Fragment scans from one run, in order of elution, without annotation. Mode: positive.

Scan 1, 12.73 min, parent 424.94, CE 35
(163.20, 26);
(199.08, 20);
(238.98, 38);
(285.28, 11);
(289.37, 20);
(291.98, 8);
(336.90, 31);
(338.21, 100);
(365.28, 16);
(371.20, 7);
(379.01, 18);
(380.02, 15);
(384.01, 63);
(388.23, 11);
(389.05, 38);
(393.16, 11);
(396.93, 66);
(404.17, 15);
(406.23, 77);
(407.32, 78);
(410.30, 13)

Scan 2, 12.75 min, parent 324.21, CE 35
(212.08, 5);
(268.21, 100)

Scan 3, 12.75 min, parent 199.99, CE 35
(158.95, 100);
(182.07, 3)

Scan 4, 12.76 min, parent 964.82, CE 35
(624.47, 16);
(917.84, 100);
(927.53, 73)

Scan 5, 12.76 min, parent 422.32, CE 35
(149.32, 7);
(391.10, 100)

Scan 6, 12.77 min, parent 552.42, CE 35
(479.58, 58);
(515.94, 55);
(535.09, 100)

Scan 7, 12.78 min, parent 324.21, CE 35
(212.12, 3);
(268.15, 100)

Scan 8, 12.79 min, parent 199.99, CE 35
(158.86, 100);
(176.84, 3)

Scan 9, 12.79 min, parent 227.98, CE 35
(186.87, 100)

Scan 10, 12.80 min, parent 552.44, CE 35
(460.42, 86);
(464.05, 14);
(475.16, 19);
(475.97, 34);
(506.35, 33);
(508.82, 21);
(531.30, 100);
(533.15, 82);
(533.82, 96);
(534.91, 14);
(552.70, 56)

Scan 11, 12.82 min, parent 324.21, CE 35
(212.15, 2);
(268.16, 100)

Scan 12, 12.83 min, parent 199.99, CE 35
(158.89, 100);
(176.91, 3)

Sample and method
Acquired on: LTQ-FT (Thermo Fisher Scientific)
Sample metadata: blank injection
Title: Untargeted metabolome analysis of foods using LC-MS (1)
